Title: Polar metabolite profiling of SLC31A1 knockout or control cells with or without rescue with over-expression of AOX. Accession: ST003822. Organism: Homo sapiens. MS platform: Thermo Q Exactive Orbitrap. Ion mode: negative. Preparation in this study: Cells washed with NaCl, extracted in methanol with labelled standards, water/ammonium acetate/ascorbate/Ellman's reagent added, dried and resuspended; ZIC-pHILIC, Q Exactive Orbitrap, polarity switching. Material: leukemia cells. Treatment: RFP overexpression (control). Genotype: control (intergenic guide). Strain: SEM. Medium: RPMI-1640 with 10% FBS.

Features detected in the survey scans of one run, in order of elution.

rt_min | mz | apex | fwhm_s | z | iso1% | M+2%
8.90 | 544.070 | 1.4e5 | 13 | 1 | 21 | -
8.91 | 375.003 | 1.2e6 | 4 | - | - | -
8.91 | 175.966 | 5.8e5 | 7 | - | - | -
8.91 | 272.089 | 5.5e5 | 64 | - | - | -
8.91 | 253.003 | 5.4e5 | 21 | 1 | 4 | -
8.91 | 354.065 | 4.4e5 | 4 | - | - | -
8.91 | 339.960 | 3.3e5 | 10 | - | - | -
8.91 | 345.084 | 3.0e5 | 7 | - | - | -
8.93 | 83.014 | 1.3e6 | 21 | - | - | -
8.93 | 155.000 | 1.2e6 | 9 | - | - | -
8.93 | 334.077 | 4.0e5 | 49 | - | - | -
8.93 | 333.069 | 3.2e5 | 13 | - | - | -
8.95 | 351.021 | 1.6e5 | 16 | - | - | -
8.96 | 95.014 | 5.4e5 | 19 | - | - | -
8.96 | 88.012 | 5.0e5 | 19 | - | - | -
8.96 | 234.992 | 3.8e5 | 7 | - | - | -
8.96 | 451.073 | 3.6e5 | 6 | - | - | -
8.96 | 301.057 | 3.4e5 | 21 | - | - | -
8.96 | 535.076 | 3.3e5 | 10 | - | - | -
8.96 | 253.057 | 2.9e5 | 4 | - | - | -
8.98 | 363.038 | 5.2e5 | 6 | - | - | -
8.98 | 334.047 | 4.3e5 | 6 | - | - | -
8.98 | 257.982 | 3.8e5 | 6 | 1 | 11 | -
8.98 | 337.059 | 3.2e5 | 6 | - | - | -
8.98 | 423.079 | 8.0e5 | 15 | 1 | 29 | -
8.98 | 73.029 | 6.3e5 | 16 | - | - | -
8.98 | 324.066 | 4.6e5 | 30 | - | - | -
8.98 | 506.084 | 2.6e5 | 4 | - | - | -
9.01 | 838.142 | 1.0e6 | 13 | - | - | -
9.01 | 161.009 | 7.3e5 | 40 | - | - | -
9.01 | 507.079 | 5.2e5 | 19 | - | - | -
9.01 | 662.105 | 4.9e5 | 13 | - | - | -
9.01 | 320.063 | 3.5e5 | 4 | - | - | -
9.01 | 540.053 | 3.0e5 | 10 | - | - | -
9.03 | 155.000 | 1.2e6 | 9 | - | - | -
9.03 | 392.092 | 4.9e5 | 21 | - | - | -
9.03 | 411.079 | 2.7e5 | 4 | - | - | -
9.03 | 307.068 | 2.6e5 | 4 | - | - | -
9.03 | 395.085 | 2.1e5 | 25 | - | - | -
9.06 | 88.004 | 7.5e5 | 109 | - | - | -
9.06 | 130.023 | 5.4e5 | 21 | - | - | -
9.06 | 193.035 | 4.9e5 | 6 | - | - | -
9.06 | 175.271 | 4.3e5 | 7 | - | - | -
9.06 | 226.996 | 2.8e5 | 4 | - | - | -
9.06 | 337.078 | 2.8e5 | 12 | - | - | -
9.06 | 377.074 | 2.7e5 | 28 | 1 | 27 | -
9.06 | 247.094 | 2.1e5 | 4 | - | - | -
9.06 | 427.075 | 2.1e5 | 4 | - | - | -
9.06 | 663.107 | 1.7e5 | 10 | - | - | -
9.08 | 229.977 | 1.2e6 | 9 | - | - | -
9.08 | 345.058 | 8.8e5 | 17 | - | - | -
9.08 | 332.076 | 7.7e5 | 13 | - | - | -
9.08 | 441.089 | 6.4e5 | 10 | - | - | -
9.08 | 261.073 | 6.0e5 | 6 | 1 | 4 | -
9.08 | 98.967 | 5.3e5 | 53 | - | - | -
9.08 | 72.993 | 4.5e5 | 15 | - | - | -
9.08 | 379.070 | 4.3e5 | 11 | - | - | -
9.08 | 309.047 | 4.2e5 | 7 | - | - | -
9.08 | 371.084 | 3.8e5 | 9 | 1 | 8 | -
9.08 | 248.050 | 2.5e5 | 21 | - | - | -
9.08 | 387.067 | 2.2e5 | 4 | - | - | -
9.08 | 317.033 | 2.1e5 | 13 | - | - | -
9.08 | 381.105 | 2.1e5 | 4 | - | - | -
9.08 | 350.063 | 2.0e5 | 4 | - | - | -
9.08 | 265.020 | 2.0e5 | 4 | - | - | -
9.08 | 431.064 | 1.6e5 | 6 | - | - | -
9.10 | 381.068 | 2.8e5 | 13 | - | - | -
9.11 | 396.999 | 6.9e5 | 12 | 1 | 14 | -
9.11 | 188.056 | 6.5e5 | 10 | - | - | -
9.11 | 291.036 | 5.1e5 | 10 | 1 | 7 | -
9.11 | 425.095 | 4.8e5 | 20 | - | - | -
9.11 | 291.084 | 3.0e5 | 3 | - | - | -
9.11 | 291.071 | 2.8e5 | 10 | - | - | -
9.11 | 223.046 | 2.4e5 | 12 | - | - | -
9.11 | 458.040 | 2.4e5 | 11 | - | - | -
9.11 | 574.037 | 2.2e5 | 10 | - | - | -
9.11 | 394.065 | 2.2e5 | 4 | - | - | -
9.11 | 302.052 | 1.9e5 | 16 | - | - | -
9.11 | 463.111 | 1.6e5 | 4 | - | - | -
9.13 | 309.019 | 7.0e5 | 12 | - | - | -
9.13 | 522.016 | 9.6e4 | 10 | - | - | -
9.13 | 71.014 | 1.4e6 | 9 | - | - | -
9.13 | 155.000 | 1.3e6 | 6 | - | - | -
9.13 | 573.032 | 1.2e6 | 10 | - | - | -
9.13 | 461.075 | 1.2e6 | 22 | - | - | -
9.13 | 379.089 | 8.4e5 | 19 | 1 | 19 | -
9.13 | 287.041 | 7.3e5 | 5 | - | - | -
9.13 | 161.046 | 5.7e5 | 9 | - | - | -
9.13 | 201.021 | 4.8e5 | 25 | - | - | -
9.13 | 369.057 | 4.7e5 | 15 | - | - | -
9.13 | 376.042 | 4.3e5 | 12 | 1 | 10 | -
9.13 | 231.051 | 3.5e5 | 8 | - | - | -
9.13 | 201.041 | 3.3e5 | 37 | - | - | -
9.13 | 279.061 | 2.9e5 | 10 | - | - | -
9.13 | 619.099 | 2.8e5 | 9 | - | - | -
9.13 | 334.047 | 2.0e5 | 4 | - | - | -
9.13 | 490.073 | 2.0e5 | 4 | - | - | -
9.13 | 317.052 | 2.0e5 | 4 | - | - | -
9.13 | 493.064 | 1.9e5 | 4 | - | - | -
9.13 | 237.062 | 1.9e5 | 4 | - | - | -
9.13 | 390.037 | 1.7e5 | 4 | - | - | -
9.13 | 365.056 | 1.6e5 | 13 | - | - | -
9.13 | 593.119 | 1.5e5 | 21 | 1 | 16 | -
9.13 | 618.102 | 1.3e5 | 4 | - | - | -
9.13 | 407.064 | 1.3e5 | 6 | - | - | -
9.16 | 386.067 | 5.5e5 | 40 | - | - | -
9.16 | 130.015 | 3.5e5 | 27 | - | - | -
9.16 | 319.067 | 1.3e5 | 6 | - | - | -
9.16 | 237.125 | 1.3e5 | 4 | - | - | -
9.16 | 274.058 | 1.3e5 | 6 | - | - | -
9.16 | 429.048 | 1.2e5 | 4 | - | - | -
9.18 | 364.992 | 7.0e5 | 3 | - | - | -
9.18 | 259.985 | 5.5e5 | 6 | - | - | -
9.18 | 381.049 | 3.6e5 | 6 | - | - | -
9.18 | 363.038 | 3.5e5 | 6 | - | - | -
9.18 | 408.060 | 2.0e5 | 13 | - | - | -
9.18 | 260.993 | 1.9e5 | 6 | - | - | -
9.18 | 350.977 | 1.5e5 | 6 | - | - | -
9.18 | 351.094 | 1.2e5 | 10 | - | - | -
9.18 | 383.067 | 1.1e5 | 6 | - | - | -
9.18 | 551.067 | 8.5e4 | 21 | - | - | -
9.18 | 219.051 | 6.0e5 | 10 | - | - | -
9.18 | 139.023 | 3.2e5 | 103 | - | - | -
9.18 | 135.057 | 2.8e5 | 43 | - | - | -
9.18 | 327.049 | 1.8e5 | 21 | - | - | -
9.18 | 319.049 | 1.4e5 | 25 | - | - | -
9.18 | 309.083 | 1.4e5 | 27 | - | - | -
9.18 | 521.059 | 1.3e5 | 4 | - | - | -
9.18 | 294.055 | 1.3e5 | 4 | - | - | -
9.18 | 393.094 | 1.3e5 | 4 | - | - | -
9.18 | 293.071 | 8.9e4 | 6 | - | - | -
9.20 | 682.133 | 8.3e4 | 15 | - | - | -
9.21 | 410.103 | 8.7e5 | 33 | - | - | -
9.21 | 293.052 | 5.8e5 | 22 | - | - | -
9.21 | 187.025 | 5.0e5 | 13 | - | - | -
9.21 | 197.007 | 4.3e5 | 24 | - | - | -
9.21 | 279.939 | 3.2e5 | 9 | - | - | -
9.21 | 181.992 | 2.7e5 | 30 | - | - | -
9.21 | 118.030 | 1.9e5 | 25 | - | - | -
9.21 | 355.053 | 1.7e5 | 6 | - | - | -
9.21 | 241.217 | 1.6e5 | 4 | - | - | -
9.21 | 468.101 | 1.5e5 | 19 | - | - | -
9.21 | 409.009 | 1.4e5 | 9 | - | - | -
9.21 | 417.067 | 1.4e5 | 6 | 1 | 19 | -
9.21 | 232.047 | 1.4e5 | 6 | - | - | -
9.21 | 231.063 | 1.4e5 | 4 | - | - | -
9.21 | 508.083 | 1.3e5 | 18 | - | - | -
9.21 | 279.036 | 1.2e5 | 4 | - | - | -
9.21 | 293.176 | 1.1e5 | 4 | - | - | -
9.21 | 288.044 | 1.1e5 | 4 | - | - | -
9.21 | 437.021 | 1.1e5 | 40 | - | - | -
9.21 | 350.063 | 1.1e5 | 3 | - | - | -
9.21 | 465.069 | 9.7e4 | 7 | - | - | -
9.21 | 315.013 | 9.4e4 | 4 | - | - | -
9.23 | 393.049 | 1.3e6 | 19 | - | - | -
9.23 | 361.023 | 6.7e5 | 6 | - | - | -
9.23 | 254.992 | 6.3e5 | 3 | - | - | -
9.23 | 292.068 | 5.9e5 | 17 | - | - | -
9.23 | 221.031 | 5.6e5 | 9 | - | - | -
9.23 | 169.015 | 4.7e5 | 15 | - | - | -
9.23 | 259.046 | 4.5e5 | 12 | - | - | -
9.23 | 395.064 | 3.7e5 | 9 | 1 | 4 | -
9.23 | 460.079 | 3.6e5 | 18 | - | - | -
9.23 | 139.004 | 3.5e5 | 15 | - | - | -
9.23 | 366.069 | 3.4e5 | 6 | - | - | -
9.23 | 392.053 | 3.0e5 | 12 | - | - | -
9.23 | 133.014 | 2.9e5 | 19 | - | - | -
9.23 | 170.010 | 2.7e5 | 10 | - | - | -
9.23 | 153.019 | 2.7e5 | 21 | - | - | -
9.23 | 93.035 | 2.4e5 | 34 | - | - | -
9.23 | 462.079 | 2.3e5 | 24 | - | - | -
9.23 | 361.078 | 2.2e5 | 17 | - | - | -
9.23 | 102.020 | 2.0e5 | 16 | - | - | -
9.23 | 285.026 | 2.0e5 | 7 | - | - | -
9.23 | 331.032 | 2.0e5 | 15 | - | - | -
9.23 | 488.074 | 1.7e5 | 4 | - | - | -
9.23 | 327.033 | 1.6e5 | 15 | - | - | -
9.23 | 262.056 | 1.3e5 | 4 | - | - | -
9.23 | 227.961 | 1.2e5 | 4 | - | - | -
9.23 | 365.074 | 1.2e5 | 4 | - | - | -
9.23 | 575.109 | 1.1e5 | 22 | - | - | -
9.23 | 338.074 | 1.1e5 | 4 | - | - | -
9.23 | 303.054 | 1.1e5 | 4 | - | - | -
9.23 | 316.036 | 1.0e5 | 4 | - | - | -
9.23 | 519.100 | 9.8e4 | 4 | - | - | -
9.23 | 332.034 | 9.6e4 | 4 | - | - | -
9.23 | 325.067 | 8.7e4 | 24 | - | - | -
9.25 | 337.042 | 6.4e5 | 14 | - | - | -
9.25 | 481.084 | 1.4e5 | 18 | - | - | -
9.25 | 521.116 | 1.0e5 | 7 | - | - | -
9.25 | 76.970 | 4.9e5 | 424 | - | - | -
9.25 | 201.982 | 2.9e5 | 37 | - | - | -
9.25 | 178.992 | 2.9e5 | 87 | - | - | -
9.25 | 125.024 | 2.7e5 | 13 | - | - | -
9.25 | 411.105 | 2.1e5 | 33 | - | - | -
9.25 | 233.031 | 1.9e5 | 4 | - | - | -
9.25 | 433.063 | 1.7e5 | 9 | - | - | -
9.25 | 381.048 | 1.6e5 | 4 | - | - | -
9.25 | 499.095 | 1.4e5 | 19 | - | - | -
9.25 | 241.036 | 1.2e5 | 4 | - | - | -
9.25 | 531.100 | 1.2e5 | 4 | - | - | -
9.25 | 369.003 | 1.0e5 | 4 | - | - | -
9.25 | 329.052 | 1.0e5 | 4 | - | - | -
9.25 | 371.063 | 9.4e4 | 4 | - | - | -
9.25 | 252.045 | 9.4e4 | 4 | - | - | -
9.28 | 112.988 | 1.5e6 | 4 | - | - | -
9.28 | 80.965 | 1.2e6 | 377 | - | - | -
9.28 | 176.020 | 3.3e5 | 6 | - | - | -
9.28 | 136.041 | 2.8e5 | 31 | - | - | -
9.28 | 193.008 | 2.4e5 | 37 | - | - | -
9.28 | 246.023 | 1.6e5 | 6 | - | - | -
9.28 | 114.028 | 1.5e5 | 7 | - | - | -
9.28 | 198.986 | 1.4e5 | 9 | - | - | -
9.28 | 360.027 | 1.0e5 | 16 | - | - | -
9.28 | 408.086 | 8.4e4 | 36 | - | - | -
9.28 | 384.079 | 7.9e4 | 4 | - | - | -
9.30 | 467.109 | 1.4e5 | 31 | - | - | -
9.30 | 426.956 | 6.6e5 | 20 | - | - | -
9.30 | 251.041 | 4.8e5 | 10 | - | - | -
9.30 | 345.083 | 2.5e5 | 9 | - | - | -
9.30 | 278.999 | 2.0e5 | 21 | - | - | -
9.30 | 469.083 | 1.6e5 | 7 | - | - | -
9.30 | 140.035 | 1.6e5 | 12 | - | - | -
9.30 | 505.063 | 1.6e5 | 19 | - | - | -
9.30 | 410.029 | 1.5e5 | 10 | - | - | -
9.30 | 174.734 | 1.5e5 | 7 | - | - | -
9.30 | 389.035 | 1.5e5 | 24 | - | - | -
9.30 | 366.971 | 1.2e5 | 4 | - | - | -
9.30 | 350.976 | 1.1e5 | 7 | - | - | -
9.30 | 497.078 | 9.8e4 | 16 | - | - | -
9.30 | 321.002 | 8.3e4 | 4 | - | - | -
9.30 | 291.009 | 8.3e4 | 3 | - | - | -
9.33 | 74.025 | 7.0e5 | 22 | - | - | -
9.33 | 405.068 | 5.6e5 | 16 | - | - | -
9.33 | 127.999 | 4.6e5 | 53 | - | - | -
9.33 | 363.058 | 2.8e5 | 13 | 1 | 27 | -
9.33 | 199.025 | 2.6e5 | 10 | - | - | -
9.33 | 321.083 | 2.3e5 | 34 | - | - | -
9.33 | 175.315 | 1.7e5 | 6 | - | - | -
9.33 | 159.030 | 1.5e5 | 6 | - | - | -
9.33 | 322.079 | 1.4e5 | 7 | - | - | -
9.33 | 381.982 | 1.3e5 | 12 | - | - | -
9.33 | 327.049 | 9.8e4 | 13 | - | - | -
9.33 | 243.062 | 8.2e4 | 4 | - | - | -
9.35 | 306.986 | 1.3e6 | 3 | 1 | 14 | -
9.35 | 259.987 | 2.7e5 | 6 | - | - | -
9.35 | 571.001 | 2.5e5 | 6 | - | - | -
9.35 | 260.993 | 1.1e5 | 6 | - | - | -
9.35 | 276.988 | 7.5e4 | 6 | - | - | -
9.35 | 112.988 | 1.2e6 | 16 | - | - | -
9.35 | 278.060 | 9.9e5 | 37 | - | - | -
9.35 | 104.035 | 5.9e5 | 12 | - | - | -
9.35 | 295.068 | 5.3e5 | 25 | - | - | -
9.35 | 129.039 | 4.3e5 | 7 | - | - | -
9.35 | 146.051 | 3.9e5 | 10 | - | - | -
9.35 | 319.080 | 3.1e5 | 6 | - | - | -
9.35 | 349.042 | 2.6e5 | 27 | - | - | -
9.35 | 171.030 | 2.3e5 | 31 | - | - | -
9.35 | 203.020 | 2.1e5 | 21 | - | - | -
9.35 | 451.091 | 2.0e5 | 10 | - | - | -
9.35 | 145.999 | 2.0e5 | 12 | - | - | -
9.35 | 108.042 | 1.8e5 | 10 | - | - | -
9.35 | 279.073 | 1.6e5 | 4 | - | - | -
9.35 | 515.089 | 1.6e5 | 9 | - | - | -
9.35 | 174.991 | 1.3e5 | 6 | - | - | -
9.35 | 537.109 | 1.2e5 | 4 | - | - | -
9.35 | 88.012 | 1.2e5 | 7 | - | - | -
9.35 | 164.028 | 1.1e5 | 6 | - | - | -
9.35 | 257.031 | 1.0e5 | 4 | - | - | -
9.35 | 231.062 | 9.5e4 | 4 | - | - | -
9.35 | 445.078 | 8.6e4 | 4 | - | - | -
9.35 | 244.985 | 8.2e4 | 4 | - | - | -
9.35 | 382.965 | 7.5e4 | 4 | - | - | -
9.38 | 102.056 | 1.2e6 | 12 | - | - | -
9.38 | 218.031 | 9.5e5 | 53 | - | - | -
9.38 | 121.030 | 6.0e5 | 418 | - | - | -
9.38 | 147.043 | 2.9e5 | 12 | - | - | -
9.38 | 344.062 | 2.8e5 | 10 | - | - | -
9.38 | 88.040 | 2.4e5 | 19 | - | - | -
9.38 | 535.027 | 2.1e5 | 18 | - | - | -
9.38 | 229.036 | 2.0e5 | 15 | - | - | -
9.38 | 137.025 | 2.0e5 | 46 | - | - | -
9.38 | 315.082 | 7.9e4 | 9 | - | - | -
9.40 | 226.036 | 8.6e4 | 6 | - | - | -
9.40 | 152.060 | 9.1e5 | 10 | - | - | -
9.40 | 213.982 | 4.8e5 | 43 | - | - | -
9.40 | 168.028 | 3.2e5 | 9 | - | - | -
9.40 | 289.057 | 2.2e5 | 14 | - | - | -
9.40 | 142.015 | 2.1e5 | 19 | - | - | -
9.40 | 177.004 | 2.1e5 | 16 | - | - | -
9.40 | 112.004 | 1.1e5 | 7 | - | - | -
9.40 | 276.073 | 1.1e5 | 10 | - | - | -
9.40 | 322.981 | 1.1e5 | 6 | - | - | -
9.40 | 280.983 | 9.8e4 | 4 | - | - | -
9.40 | 233.155 | 9.0e4 | 4 | - | - | -
9.40 | 273.073 | 8.5e4 | 7 | - | - | -
9.40 | 536.030 | 8.2e4 | 4 | - | - | -
9.42 | 437.084 | 3.2e5 | 15 | - | - | -
9.42 | 390.081 | 2.3e5 | 10 | - | - | -
9.42 | 242.176 | 7.7e4 | 6 | - | - | -
9.43 | 214.049 | 1.5e6 | 12 | - | - | -
9.43 | 175.042 | 3.3e5 | 6 | - | - | -
9.43 | 273.025 | 2.7e5 | 11 | - | - | -
9.43 | 166.015 | 2.1e5 | 127 | - | - | -
9.43 | 265.020 | 2.0e5 | 7 | - | - | -
9.43 | 394.065 | 1.9e5 | 3 | - | - | -
9.43 | 84.009 | 1.7e5 | 36 | - | - | -
9.43 | 427.959 | 1.5e5 | 15 | - | - | -
9.43 | 406.071 | 1.0e5 | 4 | - | - | -
9.43 | 100.988 | 1.0e5 | 6 | - | - | -
9.43 | 223.046 | 9.5e4 | 4 | - | - | -
9.43 | 237.062 | 9.3e4 | 4 | - | - | -
9.45 | 205.036 | 4.2e5 | 15 | - | - | -
9.45 | 78.959 | 3.1e5 | 6 | - | - | -
9.45 | 261.073 | 2.6e5 | 14 | - | - | -
9.45 | 114.020 | 2.1e5 | 19 | - | - | -
9.45 | 283.067 | 2.1e5 | 13 | - | - | -
9.45 | 185.969 | 1.8e5 | 18 | - | - | -
9.45 | 227.202 | 1.5e5 | 4 | - | - | -
9.45 | 229.959 | 1.5e5 | 13 | - | - | -
9.45 | 350.074 | 1.4e5 | 7 | - | - | -
9.45 | 161.046 | 1.3e5 | 19 | - | - | -
9.45 | 401.075 | 8.1e4 | 6 | - | - | -
9.45 | 465.091 | 7.9e4 | 19 | - | - | -
9.45 | 271.046 | 7.8e4 | 3 | - | - | -
9.47 | 534.123 | 7.8e5 | 7 | 1 | 19 | 9
9.48 | 175.088 | 4.6e5 | 6 | - | - | -
9.48 | 130.051 | 4.2e5 | 19 | - | - | -
9.48 | 96.009 | 2.0e5 | 40 | - | - | -
9.48 | 505.144 | 1.8e5 | 4 | - | - | -
9.48 | 227.961 | 1.7e5 | 14 | - | - | -
9.48 | 175.007 | 1.5e5 | 6 | - | - | -
9.48 | 136.994 | 1.3e5 | 22 | - | - | -
9.48 | 438.088 | 8.6e4 | 10 | - | - | -
9.50 | 401.017 | 2.8e5 | 14 | - | - | -
9.50 | 111.020 | 1.9e5 | 28 | - | - | -
9.50 | 170.010 | 1.5e5 | 12 | - | - | -
9.50 | 118.051 | 1.3e5 | 13 | - | - | -
9.50 | 151.051 | 1.0e5 | 7 | - | - | -
9.50 | 124.040 | 9.7e4 | 7 | - | - | -
9.50 | 152.035 | 9.3e4 | 7 | - | - | -
9.50 | 174.013 | 7.7e4 | 6 | - | - | -
9.53 | 122.985 | 5.9e5 | 13 | - | - | -
9.53 | 225.065 | 3.4e5 | 6 | - | - | -
9.53 | 175.085 | 3.0e5 | 4 | - | - | -
9.53 | 245.063 | 2.7e5 | 11 | - | - | -
9.53 | 358.092 | 2.6e5 | 9 | - | - | -
9.53 | 242.080 | 2.5e5 | 13 | - | - | -
9.53 | 733.188 | 2.0e5 | 7 | - | - | -
9.53 | 197.977 | 1.9e5 | 9 | - | - | -
9.53 | 165.067 | 1.2e5 | 7 | - | - | -
9.53 | 110.991 | 1.0e5 | 7 | - | - | -
9.53 | 427.126 | 9.4e4 | 4 | - | - | -
9.53 | 467.085 | 8.8e4 | 6 | - | - | -
9.53 | 102.028 | 8.4e4 | 9 | - | - | -
9.55 | 550.118 | 7.0e5 | 10 | 1 | 20 | 9
9.55 | 78.959 | 9.2e5 | 10 | - | - | -
9.55 | 137.041 | 8.5e5 | 10 | - | - | -
9.55 | 218.036 | 5.1e5 | 13 | - | - | -
9.55 | 152.012 | 3.3e5 | 15 | - | - | -
9.55 | 95.962 | 3.1e5 | 10 | - | - | -
9.55 | 280.036 | 2.9e5 | 5 | - | - | -
9.55 | 154.028 | 2.9e5 | 18 | - | - | -
9.55 | 329.113 | 2.5e5 | 10 | - | - | -
9.55 | 220.033 | 1.9e5 | 8 | - | - | -
9.55 | 118.999 | 1.8e5 | 16 | - | - | -
9.55 | 228.064 | 1.4e5 | 9 | - | - | -
9.55 | 155.035 | 1.2e5 | 16 | - | - | -
9.55 | 133.034 | 1.1e5 | 7 | - | - | -
9.55 | 172.026 | 1.0e5 | 15 | - | - | -
9.55 | 405.089 | 1.0e5 | 4 | - | - | -
9.55 | 246.063 | 1.0e5 | 9 | - | - | -
9.55 | 154.994 | 8.6e4 | 19 | - | - | -
9.55 | 226.049 | 8.5e4 | 4 | - | - | -
9.55 | 239.060 | 8.4e4 | 4 | - | - | -
9.55 | 230.067 | 8.3e4 | 12 | - | - | -
9.55 | 164.028 | 8.3e4 | 7 | - | - | -
9.55 | 166.055 | 8.2e4 | 16 | - | - | -
9.55 | 294.994 | 8.1e4 | 4 | - | - | -
9.55 | 162.041 | 8.1e4 | 7 | - | - | -
9.57 | 689.130 | 7.8e4 | 11 | - | - | -
9.58 | 374.087 | 7.8e5 | 13 | 1 | 16 | -
9.58 | 686.126 | 6.5e5 | 9 | 1 | 33 | 15
9.58 | 251.024 | 3.7e5 | 10 | - | - | -
9.58 | 160.025 | 2.1e5 | 25 | - | - | -
9.58 | 568.130 | 1.8e5 | 18 | - | - | -
9.58 | 189.041 | 1.7e5 | 24 | - | - | -
9.58 | 167.035 | 1.4e5 | 18 | - | - | -
9.58 | 120.999 | 1.3e5 | 6 | - | - | -
9.58 | 306.066 | 1.3e5 | 10 | - | - | -
9.58 | 142.051 | 1.1e5 | 10 | - | - | -
9.58 | 154.006 | 8.8e4 | 6 | - | - | -
9.60 | 308.069 | 8.2e4 | 10 | - | - | -
9.60 | 507.062 | 4.1e5 | 12 | - | - | -
9.60 | 154.002 | 2.1e5 | 18 | - | - | -
9.60 | 432.082 | 1.5e5 | 13 | - | - | -
9.60 | 749.186 | 1.1e5 | 9 | - | - | -
9.60 | 247.094 | 1.1e5 | 15 | - | - | -
9.60 | 144.030 | 1.0e5 | 15 | - | - | -
9.60 | 286.051 | 8.2e4 | 7 | - | - | -
